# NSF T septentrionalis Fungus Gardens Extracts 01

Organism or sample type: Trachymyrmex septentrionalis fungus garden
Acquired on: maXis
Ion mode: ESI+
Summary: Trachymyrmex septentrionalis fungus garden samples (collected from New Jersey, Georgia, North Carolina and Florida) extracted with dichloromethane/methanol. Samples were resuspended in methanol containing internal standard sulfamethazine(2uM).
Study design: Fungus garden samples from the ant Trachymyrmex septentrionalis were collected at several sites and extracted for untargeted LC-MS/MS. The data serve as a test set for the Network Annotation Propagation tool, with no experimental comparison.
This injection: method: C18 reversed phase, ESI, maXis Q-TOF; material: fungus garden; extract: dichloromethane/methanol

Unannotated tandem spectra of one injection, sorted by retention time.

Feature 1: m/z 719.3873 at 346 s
231.122	117
241.186	114
251.195	129
293.216	140
299.082	118
323.092	122
325.130	125
331.129	177
333.204	869
334.204	210
335.217	679
337.104	118
366.228	138
369.322	134
387.190	327
387.316	156
389.215	169
409.178	999
410.174	233
416.037	130
425.213	182
503.479	120
526.273	140
533.197	125
576.501	184
581.141	150
581.179	122
633.112	118

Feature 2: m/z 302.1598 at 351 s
171.116	38
183.118	36
187.149	43
188.158	64
197.136	39
197.179	40
198.059	55
199.146	105
200.108	57
201.122	43
201.166	105
201.207	59
202.166	46
205.126	70
211.147	50
212.159	38
221.202	999
222.206	93
236.102	35
236.160	38
237.058	39
250.152	38
254.059	46
255.212	121
256.030	38
256.209	39
257.227	79
302.156	37

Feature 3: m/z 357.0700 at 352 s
173.131	223
179.003	154
182.063	173
183.078	171
189.166	225
191.103	154
197.020	166
212.157	462
215.184	181
231.215	208
241.013	244
243.162	154
243.227	194
244.110	239
245.227	500
250.021	179
255.212	999
256.213	366
261.095	206
273.222	937
274.227	554
275.224	214
276.169	223
283.114	181
305.105	183
322.237	158
339.216	150
357.068	300

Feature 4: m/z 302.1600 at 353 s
167.026	101
167.997	147
193.122	103
201.163	477
203.129	109
206.130	117
215.182	109
219.179	124
221.201	999
222.206	328
224.208	192
227.141	93
227.176	94
238.060	107
242.207	181
243.176	99
244.113	90
255.068	310
257.192	95
257.233	165
272.037	139
273.079	540
274.082	113
277.062	94
279.052	130
285.134	90
286.256	107
291.102	98

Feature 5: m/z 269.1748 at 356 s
167.187	69
174.104	114
195.137	114
203.865	172
204.097	146
205.102	633
209.123	140
209.163	134
215.086	999
217.083	44
224.238	114
226.253	256
233.095	488
234.119	63
235.153	93
236.163	134
239.067	98
254.147	191
257.129	136

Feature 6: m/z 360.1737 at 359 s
187.142	97
205.099	93
205.152	97
215.076	118
215.183	105
217.053	119
230.090	111
235.069	102
243.105	263
243.216	128
244.113	999
245.116	106
247.149	84
248.161	105
249.169	83
255.071	93
258.992	92
261.222	130
276.173	115
278.188	86
281.188	110
282.141	110
287.120	174
295.207	133
311.016	109
313.218	119
357.197	97
360.174	657

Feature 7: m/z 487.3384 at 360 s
187.148	224
203.136	99
217.158	179
218.007	83
225.082	96
234.011	77
243.989	93
247.005	137
262.001	217
272.992	208
288.067	108
289.991	298
290.180	75
298.134	84
310.211	79
317.983	362
318.989	128
371.250	75
373.091	89
413.228	108
421.308	86
449.321	122
450.407	91
451.318	109
453.318	76
467.315	511
469.320	158
485.321	999

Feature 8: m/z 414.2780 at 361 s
209.130	64
237.126	999
238.129	173
315.172	497
316.177	83
391.144	48
409.155	50

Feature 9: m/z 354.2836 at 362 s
173.130	131
189.165	321
190.174	231
195.135	109
196.090	122
199.144	187
200.148	127
202.162	150
212.152	108
225.102	187
231.205	147
240.148	108
245.159	305
245.224	999
245.262	171
246.224	113
255.211	336
256.214	225
270.183	134
273.221	498
274.223	307
291.230	243
293.181	155
294.240	119
297.130	125
301.212	368
308.151	152
339.121	110

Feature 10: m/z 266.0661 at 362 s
167.995	999
169.991	348
170.996	98
181.108	137
189.165	158
189.962	91
191.081	95
197.091	114
209.024	129
216.143	40
219.075	70
229.101	93
231.133	95
234.135	102
236.118	85
238.207	111
248.872	66
249.058	121
249.209	65
254.008	77
264.051	71
266.065	250

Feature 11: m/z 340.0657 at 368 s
169.990	40
174.040	66
186.033	66
188.055	188
189.057	109
189.091	59
199.096	43
206.009	909
207.011	169
208.006	107
220.024	81
224.000	48
224.098	58
228.190	58
248.022	363
256.099	52
257.233	45
276.014	343
280.046	999
281.046	178
282.042	40
283.029	52
285.186	41
288.048	45
289.241	50
308.035	106
310.035	68
338.282	84

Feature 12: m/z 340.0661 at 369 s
166.960	153
185.040	174
185.134	107
188.051	108
193.077	100
202.028	94
206.007	999
207.009	118
208.091	131
212.168	86
239.127	111
245.017	89
248.018	704
249.020	286
250.038	132
254.019	86
256.260	265
276.011	244
278.014	116
280.040	447
280.134	97
281.045	121
282.138	111
284.257	97
288.050	142
308.038	105
338.184	155
338.285	123
